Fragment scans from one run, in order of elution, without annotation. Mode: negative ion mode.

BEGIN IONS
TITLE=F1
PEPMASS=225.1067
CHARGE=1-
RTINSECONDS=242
107.0365 2
137.0343 44
152.0450 12
152.0569 2
182.1001 15
225.1066 100
END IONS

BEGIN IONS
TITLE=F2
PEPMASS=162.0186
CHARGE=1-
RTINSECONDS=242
62.8171 2
77.2692 2
81.4547 2
110.1905 2
118.0285 12
138.4927 2
144.6553 2
162.0185 100
END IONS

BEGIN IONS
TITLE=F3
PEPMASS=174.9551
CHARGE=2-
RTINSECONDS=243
99.9244 1
116.9272 12
118.9649 21
130.8740 2
130.9424 1
146.9598 100
174.9549 10
END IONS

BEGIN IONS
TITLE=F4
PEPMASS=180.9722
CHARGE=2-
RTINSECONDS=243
57.1242 2
76.9372 3
92.9186 100
92.9924 31
112.9842 64
136.9086 63
136.9822 90
152.9170 4
180.9722 23
END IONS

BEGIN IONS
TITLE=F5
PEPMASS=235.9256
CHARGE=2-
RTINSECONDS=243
53.0409 2
58.9579 3
87.9240 50
88.9318 15
90.9471 5
94.5145 3
101.9396 8
102.9474 31
103.9189 100
104.9264 4
105.9342 8
106.9422 17
115.8901 2
115.9088 3
120.2123 3
123.9449 9
137.0340 20
145.9294 8
146.9373 41
152.0450 11
164.9297 13
182.9403 4
190.9269 13
191.9172 7
193.0972 4
222.4809 3
235.9242 4
245.0789 2
END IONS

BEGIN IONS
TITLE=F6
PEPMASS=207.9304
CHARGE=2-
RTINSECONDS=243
61.9871 21
74.9524 2
81.0164 3
87.9240 84
88.9317 5
90.9475 4
94.2910 2
103.9189 100
104.0027 2
104.9267 15
105.9344 11
106.9423 8
107.9030 2
118.9421 7
119.9370 6
123.9449 16
125.8713 8
127.8687 14
137.0340 11
145.9296 5
152.0451 5
159.8586 4
162.8379 6
163.8456 6
163.9271 8
165.0652 8
179.9351 25
189.9525 2
END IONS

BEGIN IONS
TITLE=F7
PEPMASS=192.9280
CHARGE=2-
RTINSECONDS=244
74.2239 1
78.4782 2
89.9243 5
90.9322 100
98.6357 1
102.1834 1
102.9322 39
104.9517 3
105.9192 3
106.9272 3
117.4101 1
124.9828 1
130.9385 5
130.9485 1
146.9222 29
148.9400 1
156.5116 1
161.6714 1
END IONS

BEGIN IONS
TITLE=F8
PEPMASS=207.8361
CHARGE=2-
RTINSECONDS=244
61.9869 15
74.9525 2
87.9240 84
88.9316 6
90.9473 4
99.9241 2
101.9394 3
103.9189 100
104.9265 12
105.9345 10
106.9423 8
117.9346 2
118.9422 5
123.9451 15
125.8719 45
127.8689 86
137.0338 5
145.9296 4
152.0453 2
157.8618 7
159.8589 14
162.8378 28
162.9322 2
163.8457 37
163.9273 6
165.0653 6
179.9353 24
207.8348 5
END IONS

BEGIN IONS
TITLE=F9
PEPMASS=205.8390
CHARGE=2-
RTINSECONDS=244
61.9870 1
85.9286 3
101.9233 4
123.8767 1
125.8719 100
157.8619 17
160.8409 24
161.8488 28
177.9016 1
177.9399 2
205.8388 4
END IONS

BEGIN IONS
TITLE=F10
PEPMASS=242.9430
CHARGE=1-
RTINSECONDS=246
61.9870 2
97.8592 1
116.9269 3
118.9649 4
122.8926 2
146.9599 63
152.9033 3
174.9549 100
179.8267 2
196.8943 2
END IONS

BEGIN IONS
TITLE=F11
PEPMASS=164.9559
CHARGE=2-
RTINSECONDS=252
74.0671 2
74.0731 2
78.9577 25
96.9588 56
96.9682 100
108.9362 3
121.0282 3
136.9310 36
147.0438 3
END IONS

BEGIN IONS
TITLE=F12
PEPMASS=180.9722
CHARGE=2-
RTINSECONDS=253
57.1269 2
65.3851 2
77.1354 1
92.9186 9
92.9924 32
96.9682 1
112.9843 93
121.7590 2
129.8652 2
136.9087 7
136.9823 100
152.9165 3
180.9725 26
183.9973 1
END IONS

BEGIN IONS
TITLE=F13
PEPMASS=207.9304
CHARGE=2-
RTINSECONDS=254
69.8527 3
70.1376 2
87.9240 77
88.9319 7
90.9469 3
92.2010 3
101.9394 4
103.9189 100
104.9267 14
105.9343 9
106.9421 9
117.9345 3
118.9423 8
123.9448 11
125.8721 7
127.8686 11
137.0348 3
138.2255 3
145.9289 7
162.9322 4
163.8453 5
179.9353 24
201.2581 3
END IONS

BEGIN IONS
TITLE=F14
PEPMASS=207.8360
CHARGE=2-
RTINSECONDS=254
59.8008 3
61.9870 4
69.8492 2
74.9526 2
87.9240 84
88.9317 5
90.9474 3
101.9397 3
103.9189 100
104.9267 12
105.9345 11
106.9423 7
118.9423 6
123.9449 14
125.8719 48
127.8689 96
129.9601 2
137.0348 2
145.9297 5
152.0448 2
157.8616 9
159.8587 16
162.8379 33
162.9324 2
163.8458 44
163.9402 2
179.9350 29
207.8353 6
END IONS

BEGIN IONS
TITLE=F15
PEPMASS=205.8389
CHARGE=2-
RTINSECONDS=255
50.9814 1
55.3034 1
60.4519 2
85.9286 4
101.9235 4
123.8768 1
125.8719 100
141.6749 1
157.8619 20
160.8410 22
161.8487 28
205.8388 3
END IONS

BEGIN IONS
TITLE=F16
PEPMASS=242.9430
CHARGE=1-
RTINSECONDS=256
118.9647 6
122.8928 2
146.9599 68
174.9549 100
241.2776 1
END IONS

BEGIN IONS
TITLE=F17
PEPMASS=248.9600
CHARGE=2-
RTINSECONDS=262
78.9579 4
96.9593 3
112.9843 100
136.9311 4
174.9174 6
180.9102 6
180.9217 8
180.9728 2
192.9277 10
202.9124 6
220.9228 8
END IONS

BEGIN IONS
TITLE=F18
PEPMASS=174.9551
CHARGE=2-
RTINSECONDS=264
116.9272 1
118.9649 21
146.9599 100
174.9551 10
END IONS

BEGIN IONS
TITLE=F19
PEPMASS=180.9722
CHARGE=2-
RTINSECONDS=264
54.3337 1
57.1258 2
57.1290 2
65.3875 1
70.2914 1
78.9577 2
79.7774 1
79.7882 2
92.9187 8
92.9924 33
108.9724 1
112.9843 93
136.9084 5
136.9823 100
141.6699 1
152.9163 4
180.9727 21
END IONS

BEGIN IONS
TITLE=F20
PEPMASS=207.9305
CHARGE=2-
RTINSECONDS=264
59.3951 2
61.9872 4
66.0841 2
74.9527 2
87.9240 80
88.9317 9
97.6433 3
101.9397 4
103.9189 100
104.9266 11
105.9346 7
106.9426 6
118.9425 5
123.9451 16
125.8713 3
127.8691 7
137.0340 7
145.9291 4
147.9756 2
162.8386 3
163.8458 6
179.9355 27
205.4047 3
END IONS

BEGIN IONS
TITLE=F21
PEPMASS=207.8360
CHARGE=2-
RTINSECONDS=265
59.6117 2
61.9871 4
78.6555 2
84.1096 2
87.9240 79
88.9317 7
90.9473 4
101.9397 3
103.9189 97
104.9266 10
105.9343 11
106.9420 10
118.9424 7
123.9450 14
125.8719 56
127.8689 100
137.0345 4
145.9298 5
157.8618 12
159.8589 18
162.8377 35
163.8458 45
163.9849 3
179.9350 25
207.8357 8
END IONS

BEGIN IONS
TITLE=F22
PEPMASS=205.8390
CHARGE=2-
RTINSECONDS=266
60.4528 2
63.5339 1
64.4833 1
66.1106 1
72.2948 1
85.9287 3
90.2445 1
101.9235 4
115.7703 1
123.8766 2
125.8719 100
157.8620 19
160.8410 21
161.8488 31
177.9006 1
205.8388 4
END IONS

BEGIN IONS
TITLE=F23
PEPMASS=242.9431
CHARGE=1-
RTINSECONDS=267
61.9870 2
118.9649 7
146.9599 67
174.9551 100
217.8356 1
END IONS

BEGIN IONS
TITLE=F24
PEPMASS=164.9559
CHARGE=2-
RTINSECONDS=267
74.0612 1
74.0655 2
74.0714 1
78.9577 23
96.9588 61
96.9682 100
108.9359 2
121.0281 3
136.9311 37
147.0437 3
END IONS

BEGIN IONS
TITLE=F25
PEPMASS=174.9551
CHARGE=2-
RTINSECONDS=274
116.9272 1
118.9649 22
146.9599 100
174.9551 9
END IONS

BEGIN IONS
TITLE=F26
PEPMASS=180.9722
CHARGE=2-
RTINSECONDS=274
57.1266 2
57.1307 1
65.3847 2
65.3892 1
66.7227 1
82.6935 1
92.9186 6
92.9924 34
112.9843 92
136.9090 2
136.9823 100
152.9163 5
178.4533 1
180.9727 26
184.7237 2
END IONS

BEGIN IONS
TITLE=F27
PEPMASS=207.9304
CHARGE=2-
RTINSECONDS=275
61.9870 3
87.9240 73
88.4562 2
88.9320 6
91.7009 3
98.8901 3
103.9189 100
104.9266 9
105.9344 8
106.9422 7
118.9419 4
123.9451 18
125.8720 4
127.8686 10
145.9292 6
179.9355 23
184.9570 3
228.8248 3
END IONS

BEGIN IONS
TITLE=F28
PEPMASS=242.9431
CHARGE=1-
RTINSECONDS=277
118.9649 6
129.9582 1
146.9599 67
174.9549 100
END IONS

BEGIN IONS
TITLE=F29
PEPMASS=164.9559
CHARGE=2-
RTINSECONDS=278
74.0621 1
74.0661 2
74.0725 1
78.9577 22
96.9588 53
96.9682 100
108.9360 2
121.0281 2
136.9311 40
147.0435 2
END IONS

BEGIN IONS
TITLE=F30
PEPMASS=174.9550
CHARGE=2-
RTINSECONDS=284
118.9650 21
146.9599 100
174.9550 11
END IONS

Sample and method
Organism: Homo sapiens
Instrument: Thermo Q Exactive HF hybrid Orbitrap
Preparation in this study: Stool homogenized in methanol with deuterated SCFA internal standards, derivatized, reversed-phase C18 (BEH, 1.7 um) LC, Q Exactive HF negative mode targeted PRM, quantified against a null-matrix standard curve.
Time: mid-childhood
Clinical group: peanut allergy
Method: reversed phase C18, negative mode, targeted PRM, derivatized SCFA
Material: stool
Run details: treatment: peanut allergy_mid-childhood
Dataset: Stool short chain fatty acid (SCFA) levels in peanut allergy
